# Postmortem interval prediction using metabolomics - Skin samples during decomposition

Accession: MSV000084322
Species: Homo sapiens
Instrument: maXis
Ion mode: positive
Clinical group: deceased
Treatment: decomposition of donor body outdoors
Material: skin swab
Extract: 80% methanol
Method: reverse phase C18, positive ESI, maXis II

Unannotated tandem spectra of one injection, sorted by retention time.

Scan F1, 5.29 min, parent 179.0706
<peaks>
(179.0736,100)
(121.0202,27)
(161.0927,20)
(122.0291,18)
</peaks>

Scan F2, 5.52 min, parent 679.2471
<peaks>
(365.1343,100)
(337.1035,51)
(366.1366,26)
(338.1052,11)
(337.0549,9)
(367.1516,3)
(365.2308,3)
(677.4594,2)
(367.1285,2)
(367.1984,2)
(364.1177,2)
(243.1073,2)
(339.0894,2)
(366.2443,1)
(364.2410,1)
(149.0603,1)
(277.2203,1)
(645.3568,1)
(339.1340,1)
(362.3273,1)
(396.2330,1)
(291.2603,1)
</peaks>

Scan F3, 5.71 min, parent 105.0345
<peaks>
(105.0368,100)
(81.0347,22)
(97.5803,6)
</peaks>

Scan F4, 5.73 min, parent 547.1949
<peaks>
(337.1025,100)
(338.1048,14)
(233.0769,8)
(255.2284,8)
(545.3458,7)
(545.3179,7)
(339.1177,6)
(336.9850,5)
(545.2683,5)
(203.1854,5)
(147.1233,4)
(234.0824,4)
(545.3941,4)
(81.0582,4)
(245.1425,4)
(133.0868,4)
(163.1424,3)
(151.0840,3)
(472.3302,3)
(219.2030,3)
(361.1850,3)
(335.1867,3)
</peaks>

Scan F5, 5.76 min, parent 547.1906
<peaks>
(337.1067,100)
(338.1071,24)
(233.0782,13)
(339.1046,10)
(255.2244,8)
(545.3381,8)
(545.1624,7)
(337.0332,6)
(338.0702,6)
(357.2097,5)
(230.7464,4)
(545.3790,4)
(93.0649,4)
(297.2263,4)
(511.2927,4)
(545.2839,4)
(246.0967,4)
(299.2061,4)
(297.1711,3)
(527.3364,3)
(415.2149,3)
(256.2293,3)
</peaks>

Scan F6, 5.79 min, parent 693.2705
<peaks>
(365.1315,100)
(351.1216,68)
(337.1065,47)
(352.1292,32)
(691.3843,32)
(366.1394,28)
(487.3279,27)
(365.0876,25)
(377.2292,24)
(383.2184,21)
(375.2242,21)
(338.1084,20)
(83.0504,18)
(637.3533,18)
(249.1109,17)
(379.2056,17)
(385.1811,17)
(309.1952,16)
(189.1091,16)
(379.2745,16)
(181.0935,15)
(353.0499,15)
</peaks>

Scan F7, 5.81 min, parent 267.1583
<peaks>
(267.1565,100)
(233.1540,11)
(205.1863,10)
(141.1187,9)
(113.0561,9)
(203.1835,9)
(179.1738,8)
(147.1069,8)
(215.1332,8)
(249.2211,8)
(135.1151,8)
(153.0883,8)
(100.0817,8)
(249.1431,7)
(215.1793,7)
(95.0473,7)
(251.2074,6)
(201.1576,6)
(161.1347,5)
(185.1573,5)
(205.1620,5)
(165.1192,5)
</peaks>

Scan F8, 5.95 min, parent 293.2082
<peaks>
(293.2059,100)
(179.1383,11)
(191.1520,9)
(247.1759,8)
(219.1794,8)
(275.1828,8)
(113.0981,8)
(248.1434,7)
(182.0412,7)
(275.2047,7)
(135.0810,7)
(291.0967,6)
(257.1664,6)
(247.1576,6)
(247.2079,6)
(231.1825,5)
(248.2114,4)
(277.8819,3)
(149.0879,2)
(191.1026,2)
(277.9619,2)
</peaks>

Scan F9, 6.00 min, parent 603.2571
<peaks>
(365.1349,100)
(261.1112,50)
(337.0972,30)
(366.1313,24)
(425.3371,23)
(261.0768,16)
(363.1794,11)
(291.1240,11)
(262.0996,10)
(295.2201,10)
(338.1007,10)
(419.2240,10)
(133.0878,10)
(446.1996,10)
(367.2826,9)
(173.1000,9)
(300.2914,8)
(263.1247,8)
(446.2966,8)
(248.1991,8)
(415.2358,8)
(497.0894,8)
</peaks>

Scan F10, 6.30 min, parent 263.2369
<peaks>
(263.2332,100)
(245.2258,34)
(201.0888,25)
(227.1571,25)
(177.1544,23)
(99.0295,21)
(81.0735,20)
(240.0706,20)
(235.1735,19)
(151.1131,18)
(217.1861,18)
(93.0721,18)
(223.0895,13)
(139.1022,12)
(144.8412,7)
(117.0177,5)
(113.0919,4)
</peaks>

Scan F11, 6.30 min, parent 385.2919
<peaks>
(385.2920,100)
(362.2280,2)
(343.2310,2)
(383.2773,2)
(99.0457,2)
(183.1201,2)
(121.0478,2)
(95.0828,2)
(367.3286,2)
(279.1230,2)
(346.1391,1)
(115.0762,1)
(333.3226,1)
(364.1539,1)
(108.9613,1)
(151.0234,1)
(274.1283,1)
(195.0990,1)
(263.2254,1)
(291.2425,1)
(369.2419,1)
(282.0299,1)
</peaks>

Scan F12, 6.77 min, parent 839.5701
<peaks>
(839.5709,100)
(180.9923,20)
(414.2911,19)
(413.2636,16)
(423.2477,14)
(413.2910,14)
(314.2560,6)
(414.2235,6)
(836.6387,5)
(414.3492,5)
(446.2352,5)
(397.3785,5)
(836.5485,5)
(415.2908,5)
(367.0670,4)
(507.2181,4)
(445.2228,4)
(505.3134,4)
(273.1792,4)
(101.1363,4)
(130.1500,4)
(290.1728,4)
</peaks>

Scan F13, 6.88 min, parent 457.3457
<peaks>
(455.3529,100)
(95.0857,92)
(233.1746,76)
(439.3516,53)
(146.1064,52)
(177.0724,44)
(455.2788,44)
(201.1329,43)
(113.0654,42)
(438.3951,42)
(455.0202,42)
(185.0546,41)
(283.1724,40)
(437.2549,40)
(408.3294,40)
(262.8528,39)
(126.0948,37)
(437.3388,37)
(261.1531,36)
(99.0639,36)
(276.2666,36)
(387.0521,35)
</peaks>

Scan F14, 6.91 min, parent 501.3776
<peaks>
(499.3622,100)
(499.1793,90)
(117.0934,82)
(499.1389,58)
(235.1001,53)
(176.1161,51)
(213.0984,47)
(229.1515,45)
(149.0617,43)
(261.1144,40)
(467.2902,36)
(465.3711,35)
(314.2648,34)
(175.1279,33)
(295.1862,31)
(437.2206,31)
(153.1280,30)
(315.2490,30)
(293.2151,29)
(332.2447,29)
(366.2521,29)
(133.0847,28)
</peaks>

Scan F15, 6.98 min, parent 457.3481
<peaks>
(457.3480,100)
(455.3504,9)
(229.2193,9)
(211.2086,8)
(441.3080,4)
(207.1757,4)
(455.3020,4)
(441.3719,4)
(423.3165,3)
(255.2269,3)
(109.0638,3)
(274.2531,3)
(285.1592,3)
(119.0857,3)
(209.0802,3)
(389.1763,3)
(95.0871,3)
(335.2407,3)
(263.1638,3)
(255.1218,3)
(229.1899,2)
(259.2283,2)
</peaks>

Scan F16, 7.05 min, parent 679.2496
<peaks>
(365.1323,100)
(677.4741,75)
(337.1047,34)
(366.1371,22)
(338.1116,7)
(311.2939,6)
(338.0882,5)
(367.1317,2)
(339.0883,2)
(243.1003,2)
(177.1111,2)
(493.3546,2)
(677.2629,2)
(355.2812,2)
(401.1553,2)
(339.1123,2)
(619.3989,2)
(325.9425,2)
(495.3166,2)
(337.0087,2)
(677.3102,2)
(335.2026,2)
</peaks>

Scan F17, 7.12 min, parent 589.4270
<peaks>
(589.4324,100)
(411.3630,6)
(447.2103,6)
(311.2942,5)
(396.2915,5)
(586.4052,5)
(263.1471,5)
(136.8726,5)
(586.3591,5)
(151.1155,4)
(217.0902,4)
(190.1104,4)
(280.2441,4)
(437.2531,4)
(116.0680,4)
(135.1144,4)
(587.2918,4)
(218.2323,4)
(401.3325,4)
(255.1977,4)
(491.3337,4)
(552.3585,4)
</peaks>

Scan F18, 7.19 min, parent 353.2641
<peaks>
(353.2620,100)
(351.2186,20)
(331.3111,16)
(350.3197,10)
(151.0807,10)
(264.2685,9)
(165.0895,9)
(289.3063,9)
(203.1781,9)
(201.1585,8)
(217.0878,8)
(307.2453,8)
(105.0357,8)
(255.1364,8)
(255.2381,7)
(222.0546,7)
(318.2851,6)
(332.3081,6)
(351.2635,6)
(157.0926,5)
(241.1487,4)
</peaks>

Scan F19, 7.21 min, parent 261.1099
<peaks>
(261.1066,100)
(236.0372,4)
(189.0943,4)
</peaks>

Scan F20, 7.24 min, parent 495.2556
<peaks>
(495.2577,100)
(439.1932,63)
(493.3318,35)
(479.3820,14)
(133.0637,11)
(327.0720,11)
(480.4079,11)
(309.0631,10)
(475.3810,9)
(450.3266,9)
(200.0763,9)
(85.1076,8)
(189.0132,8)
(384.2474,8)
(117.0875,8)
(293.2650,7)
(441.2092,7)
(440.1853,7)
(250.1830,7)
(283.1797,7)
(457.2834,7)
(168.1361,7)
</peaks>

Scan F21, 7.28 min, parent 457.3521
<peaks>
(457.3514,100)
(455.3540,62)
(438.3222,15)
(439.3519,15)
(437.3394,13)
(395.2969,11)
(395.3222,11)
(271.2162,10)
(203.1742,10)
(160.9637,9)
(153.1183,9)
(162.0939,9)
(159.1181,9)
(272.1550,9)
(135.1125,8)
(216.1073,8)
(314.1932,8)
(396.3659,8)
(325.2940,8)
(175.1070,8)
(191.1732,8)
(441.3963,8)
</peaks>

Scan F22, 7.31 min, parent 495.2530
<peaks>
(495.2524,100)
(439.1925,11)
(493.3657,8)
(451.2419,7)
(101.0660,6)
(493.3305,5)
(293.2007,5)
(207.0957,5)
(205.1152,5)
(440.1824,4)
(435.3366,4)
(283.1816,4)
(261.1149,4)
(463.3092,4)
(466.3723,4)
(416.3493,4)
(393.2095,3)
(493.3982,3)
(337.0998,3)
(121.1037,3)
(321.2257,3)
(493.2940,3)
</peaks>

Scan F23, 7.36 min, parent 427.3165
<peaks>
(427.3115,100)
(425.2966,18)
(175.1135,17)
(179.1126,15)
(159.1080,14)
(255.2133,14)
(161.0974,13)
(225.1133,13)
(100.0701,13)
(311.1916,13)
(409.3449,12)
(90.9796,12)
(263.2557,12)
(341.2733,12)
(187.0970,12)
(381.3195,12)
(425.3409,12)
(312.2607,11)
(353.2923,11)
(201.1220,11)
(170.0786,10)
(183.1348,10)
</peaks>

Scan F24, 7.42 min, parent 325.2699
<peaks>
(325.2690,100)
(180.9604,3)
(125.0981,3)
(223.2104,3)
(115.0786,3)
(159.1208,2)
(307.2094,2)
(247.2440,2)
(227.2083,2)
(167.1390,2)
(281.2209,2)
(323.2084,2)
(323.2444,2)
(265.2534,2)
(98.9840,2)
(97.0978,2)
(269.1002,2)
(279.2334,2)
(182.1152,1)
(275.9762,1)
(83.0392,1)
(210.1257,1)
</peaks>

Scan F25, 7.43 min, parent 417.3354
<peaks>
(417.3299,100)
(125.1307,27)
(135.1074,26)
(205.1998,26)
(415.3533,26)
(271.2409,20)
(163.1504,19)
(253.1881,19)
(415.2825,19)
(177.0881,18)
(189.1648,18)
(313.2831,18)
(155.0587,17)
(397.3291,17)
(212.1227,16)
(401.3338,16)
(353.3297,15)
(255.2133,15)
(305.1952,15)
(273.1707,14)
(311.2765,14)
(179.1078,14)
</peaks>

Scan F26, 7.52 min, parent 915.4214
<peaks>
(601.3045,100)
(602.3193,21)
(315.1003,12)
(603.3195,5)
(545.2484,5)
(259.0349,5)
(499.2437,4)
(215.0374,4)
(279.2131,3)
(260.0371,3)
(601.1868,3)
(443.1850,2)
(527.2240,2)
(545.1880,2)
(471.1779,2)
(231.0479,2)
(603.1725,2)
(603.0958,2)
(179.0692,2)
(265.2221,2)
(455.2999,2)
(179.0394,2)
</peaks>

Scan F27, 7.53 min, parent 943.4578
<peaks>
(601.3065,100)
(602.3145,40)
(315.0963,16)
(545.2841,9)
(495.3121,8)
(202.9646,8)
(501.2461,8)
(249.2227,7)
(493.3525,7)
(499.1083,7)
(505.1815,7)
(179.0659,7)
(316.0939,6)
(909.5028,6)
(455.3166,6)
(497.2900,6)
(602.2070,6)
(527.2333,6)
(551.2283,6)
(599.3130,6)
(177.0282,6)
(519.3619,6)
</peaks>

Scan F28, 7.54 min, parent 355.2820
<peaks>
(331.2848,100)
(93.0372,94)
(131.0794,72)
(251.2631,68)
(296.1415,62)
(121.0726,57)
(205.7619,54)
(319.1248,54)
(95.0897,52)
(227.1245,51)
(183.0867,47)
(173.1233,43)
(336.2967,42)
(263.2508,40)
(314.2991,33)
(222.0568,30)
(177.0760,22)
(333.2963,16)
</peaks>

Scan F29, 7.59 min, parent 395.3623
<peaks>
(380.3169,100)
(255.2162,51)
(275.2336,51)
(148.1159,43)
(393.2430,43)
(157.1014,42)
(324.2711,34)
(171.1186,31)
(375.3155,30)
(119.0754,29)
(315.3058,29)
(375.3971,29)
(159.1096,28)
(125.1389,28)
(91.0568,27)
(146.0973,27)
(193.1643,27)
(187.1478,26)
(213.1552,26)
(109.0859,26)
(161.1292,24)
(177.1517,24)
</peaks>

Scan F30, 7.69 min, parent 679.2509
<peaks>
(365.1341,100)
(337.1055,46)
(366.1377,19)
(338.1111,8)
(677.3735,6)
(677.4638,4)
(309.2836,3)
(189.1355,3)
(419.3326,3)
(243.1014,3)
(676.3848,3)
(365.0176,2)
(117.0939,2)
(511.2896,2)
(374.7517,2)
(364.8825,2)
(332.1807,2)
(339.1238,2)
(201.1540,2)
(223.0890,2)
(619.4153,2)
(675.4660,2)
</peaks>

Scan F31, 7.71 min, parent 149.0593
<peaks>
(149.0576,100)
(105.0412,23)
</peaks>

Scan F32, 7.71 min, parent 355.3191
<peaks>
(331.3025,100)
(313.3028,64)
(153.1248,62)
(339.3508,59)
(109.1049,57)
(127.0698,56)
(337.3108,55)
(301.2978,52)
(322.3197,51)
(332.3109,49)
(291.2564,48)
(319.2887,43)
(125.1367,42)
(175.1534,42)
(338.2995,41)
(236.2113,36)
(199.1699,36)
(321.3148,34)
(331.2657,34)
(353.1161,34)
(167.1474,32)
(223.2047,32)
</peaks>

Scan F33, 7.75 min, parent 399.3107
<peaks>
(97.0617,100)
(239.2471,42)
(381.3084,31)
(143.0692,30)
(371.3481,27)
(97.1000,22)
(382.2572,22)
(125.0603,21)
(97.0369,20)
(107.0893,20)
(109.1012,20)
(269.2796,20)
(272.2052,20)
(95.0891,19)
(126.0667,19)
(275.2053,19)
(353.3538,19)
(268.2458,18)
(177.0812,18)
(381.3311,17)
(239.0588,17)
(352.3582,16)
</peaks>

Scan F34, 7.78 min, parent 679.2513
<peaks>
(365.1349,100)
(337.1014,63)
(366.1406,25)
(338.1117,15)
(677.4461,13)
(311.2862,6)
(177.1752,6)
(337.0449,6)
(364.9494,5)
(367.1165,5)
(323.1835,5)
(269.1615,5)
(284.2913,4)
(137.1121,4)
(517.2942,4)
(207.0892,4)
(335.1278,4)
(366.0583,4)
(279.1966,4)
(467.8299,4)
(119.0700,4)
(234.0846,4)
</peaks>

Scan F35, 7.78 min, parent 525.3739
<peaks>
(523.3561,100)
(523.2947,18)
(523.2581,8)
(299.2703,7)
(268.1130,5)
(269.0851,5)
(443.3862,5)
(522.3200,5)
(486.3466,5)
(522.3719,5)
(258.0945,4)
(259.2244,4)
(271.9303,4)
(211.0908,4)
(277.1806,4)
(99.1150,4)
(173.1239,4)
(251.1696,4)
(133.0989,4)
(223.0982,4)
(465.3210,4)
(372.2899,4)
</peaks>

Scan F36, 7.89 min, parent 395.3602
<peaks>
(395.3633,100)
(352.2728,26)
(161.0986,22)
(256.2167,21)
(393.2886,21)
(161.1237,19)
(201.1638,19)
(124.1138,18)
(95.0818,17)
(255.1971,17)
(153.0708,15)
(213.1181,15)
(257.2239,15)
(147.0894,15)
(163.1434,15)
(393.2487,15)
(169.1076,14)
(187.1522,14)
(175.1533,14)
(261.2443,14)
(228.2036,13)
(145.0724,13)
</peaks>

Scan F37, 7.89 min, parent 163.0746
<peaks>
(163.0742,100)
(105.0308,53)
</peaks>

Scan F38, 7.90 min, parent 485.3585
<peaks>
(483.3187,100)
(209.1165,57)
(153.0533,56)
(208.1104,51)
(227.1319,50)
(483.3886,44)
(233.1342,43)
(343.2408,35)
(409.2981,34)
(448.3234,34)
(452.4417,34)
(393.2081,30)
(452.3405,29)
(205.1832,28)
(441.3112,28)
(468.4161,28)
(157.0804,28)
(467.3547,28)
(437.3153,27)
(466.3327,27)
(163.0727,25)
(303.1734,19)
</peaks>

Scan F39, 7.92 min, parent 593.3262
<peaks>
(593.3271,100)
(591.3008,26)
(281.2360,21)
(128.1016,18)
(121.0404,17)
(402.3178,17)
(297.2419,16)
(591.4343,16)
(537.2641,16)
(347.1028,16)
(251.1244,15)
(279.1825,15)
(155.1449,14)
(537.1955,14)
(334.1746,14)
(405.3465,13)
(113.0641,13)
(414.3300,13)
(535.3730,13)
(101.0587,13)
(265.1459,12)
(435.0957,12)
</peaks>

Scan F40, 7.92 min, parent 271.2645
<peaks>
(145.1210,100)
(182.8514,100)
(236.8870,91)
(209.1738,82)
(251.2294,81)
(173.1511,70)
(137.1361,68)
(103.0493,33)
(165.1804,32)
(250.8248,19)
</peaks>

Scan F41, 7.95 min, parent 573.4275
<peaks>
(573.4301,100)
(365.1382,12)
(261.1014,7)
(365.1064,6)
(297.1735,4)
(187.1502,4)
(385.2052,4)
(570.4130,4)
(218.1014,4)
(338.0889,4)
(337.0987,4)
(429.3889,4)
(118.0906,4)
(367.1345,4)
(571.4073,4)
(260.1581,4)
(285.2027,4)
(545.4600,4)
(180.1438,4)
(259.1549,4)
(336.2778,4)
(175.1400,3)
</peaks>

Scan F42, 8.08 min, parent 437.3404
<peaks>
(437.3416,100)
(251.1431,4)
(419.3393,3)
(173.1254,3)
(435.2565,3)
(199.1454,3)
(187.1209,3)
(435.3095,3)
(179.1018,3)
(421.3728,3)
(297.2203,2)
(324.2342,2)
(205.1887,2)
(217.1615,2)
(191.1689,2)
(329.2522,2)
(257.2598,2)
(260.2134,2)
(160.1199,2)
(390.2559,2)
(161.0979,2)
(255.1659,2)
</peaks>

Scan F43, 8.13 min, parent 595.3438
<peaks>
(595.3422,100)
(593.5146,18)
(593.3967,15)
(123.1190,14)
(539.2845,14)
(443.1857,14)
(291.1656,12)
(411.3517,12)
(467.3224,12)
(167.1092,11)
(407.3448,10)
(309.1726,10)
(593.4306,10)
(430.3014,9)
(593.4772,9)
(351.1956,9)
(169.1268,9)
(373.2798,9)
(263.2121,8)
(539.1874,8)
(129.0562,8)
(217.2018,8)
</peaks>

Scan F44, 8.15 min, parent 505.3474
<peaks>
(505.3488,100)
(503.3619,39)
(335.3192,21)
(311.1605,19)
(489.4924,19)
(463.3628,19)
(481.3366,18)
(401.3473,18)
(173.0901,16)
(463.3085,15)
(96.0846,14)
(392.2738,13)
(193.1565,13)
(461.2946,13)
(463.2570,12)
(409.4117,12)
(503.4176,12)
(445.3190,11)
(445.2410,11)
(473.3385,11)
(481.3691,11)
(364.2999,11)
</peaks>

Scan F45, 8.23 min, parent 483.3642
<peaks>
(483.3637,100)
(153.0771,4)
(185.1284,4)
(264.2319,4)
(205.1554,4)
(177.1640,3)
(267.2628,3)
(481.3314,3)
(121.0956,3)
(197.1451,3)
(143.0690,3)
(299.2363,3)
(113.1387,3)
(481.2810,3)
(125.0521,3)
(465.3493,2)
(478.3763,2)
(441.2779,2)
(466.3343,2)
(275.2910,2)
(481.4067,2)
(448.4092,2)
</peaks>

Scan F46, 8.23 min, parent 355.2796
<peaks>
(355.2777,100)
(99.0614,22)
(213.1268,20)
(243.2017,20)
(163.0954,17)
(221.2265,16)
(337.3333,15)
(241.0375,14)
(331.3078,14)
(333.2899,14)
(331.2871,13)
(353.2787,13)
(297.2230,12)
(353.2418,12)
(313.2771,11)
(102.0062,10)
(313.3021,9)
(125.8660,5)
(140.9960,5)
(134.8429,5)
(230.7346,5)
</peaks>

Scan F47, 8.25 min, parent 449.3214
<peaks>
(447.2997,100)
(233.1792,84)
(447.3261,81)
(409.3087,74)
(433.3839,71)
(401.3638,58)
(441.9313,58)
(222.1636,52)
(383.3304,52)
(114.0925,49)
(167.1030,48)
(391.2670,48)
(125.0377,45)
(389.2247,44)
(337.3097,43)
(195.1458,42)
(401.3390,40)
(245.2315,37)
(429.3714,37)
(432.0972,36)
(345.9556,35)
(368.3199,34)
</peaks>

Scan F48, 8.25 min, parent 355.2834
<peaks>
(355.2795,100)
(349.3171,21)
(331.3061,20)
(156.1089,18)
(95.0175,15)
(313.2889,14)
(107.0540,13)
(314.3033,13)
(314.2195,13)
(353.1582,13)
(217.1501,13)
(331.1402,9)
(317.2221,7)
(225.2000,4)
</peaks>

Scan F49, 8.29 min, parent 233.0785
<peaks>
(233.0806,100)
(201.9754,5)
</peaks>

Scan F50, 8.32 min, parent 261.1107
<peaks>
(261.1105,100)
(95.0743,16)
</peaks>

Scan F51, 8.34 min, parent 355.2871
<peaks>
(355.2867,100)
(353.3602,18)
(93.0698,17)
(267.2636,16)
(121.0189,15)
(97.1060,14)
(331.3045,13)
(337.3685,12)
(103.0210,11)
(255.1653,11)
(326.1494,10)
(337.1890,9)
(353.2281,6)
(304.8450,6)
(129.1333,5)
</peaks>

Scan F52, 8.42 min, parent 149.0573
<peaks>
(93.0754,100)
(121.0311,87)
(74.8941,25)
</peaks>

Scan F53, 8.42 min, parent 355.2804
<peaks>
(199.1622,100)
(339.3470,98)
(177.1642,66)
(353.3305,60)
(321.2910,42)
(195.2094,38)
(176.0751,28)
(335.8116,28)
(121.1040,26)
</peaks>

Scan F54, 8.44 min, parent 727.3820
<peaks>
(337.1065,100)
(338.0993,38)
(724.3958,27)
(725.3912,24)
(725.5842,15)
(725.5380,13)
(255.1623,12)
(175.1305,11)
(723.3828,11)
(408.3578,10)
(727.3718,10)
(289.1268,10)
(668.3394,10)
(447.2929,9)
(491.3224,9)
(395.1206,9)
(289.1594,9)
(120.0932,9)
(397.3519,9)
(285.1796,9)
(383.3748,9)
(196.1282,8)
</peaks>

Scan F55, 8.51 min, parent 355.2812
<peaks>
(355.2781,100)
(353.2874,16)
(159.1172,16)
(99.1071,15)
(335.2424,14)
(255.1198,13)
(241.0739,12)
(238.1341,11)
(332.2859,11)
(353.1741,9)
(102.0547,7)
(221.2425,5)
(281.2137,4)
</peaks>

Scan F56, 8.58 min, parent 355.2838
<peaks>
(91.0591,100)
(112.0833,98)
(269.1290,89)
(177.0585,84)
(170.0935,73)
(254.7195,73)
(336.2140,60)
(336.2899,58)
(247.2361,44)
(308.7843,29)
(313.7535,29)
</peaks>

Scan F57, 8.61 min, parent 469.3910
<peaks>
(469.3892,100)
(165.0911,33)
(176.1158,33)
(193.1271,27)
(453.3511,18)
(451.4195,17)
(163.0819,16)
(366.2661,14)
(116.9948,10)
(137.9837,9)
(434.3056,5)
</peaks>

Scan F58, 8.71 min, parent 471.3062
<peaks>
(471.3092,100)
(469.3607,6)
(110.1051,5)
(269.2313,4)
(99.0113,4)
(99.0807,4)
(129.0871,4)
(139.1035,4)
(455.3636,3)
(221.2236,3)
(189.1233,3)
(413.3738,3)
(179.0815,3)
(447.2563,3)
(468.3989,3)
(273.8074,3)
(310.3132,3)
(252.2063,3)
(111.1143,3)
(197.1298,3)
(153.1564,2)
(395.3685,2)
</peaks>

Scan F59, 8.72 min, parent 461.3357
<peaks>
(461.3319,100)
(443.3538,20)
(303.2277,18)
(304.2322,16)
(148.1114,15)
(142.0887,13)
(400.3844,11)
(287.1747,10)
(413.2946,9)
(249.1107,8)
(274.2363,7)
(303.0745,6)
(315.2027,4)
(381.6887,4)
(205.1217,3)
</peaks>

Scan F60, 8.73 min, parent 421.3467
<peaks>
(421.3413,100)
(217.1573,54)
(180.9896,12)
(199.1481,9)
(218.1641,8)
(174.1362,6)
(219.1734,6)
(173.1373,5)
(217.1926,5)
(204.1432,4)
(180.9652,4)
(297.2345,4)
(271.2227,4)
(419.3054,4)
(135.1157,4)
(111.1227,4)
(187.1568,4)
(233.0824,4)
(220.1514,4)
(338.2447,4)
(175.1588,4)
(194.1562,4)
</peaks>
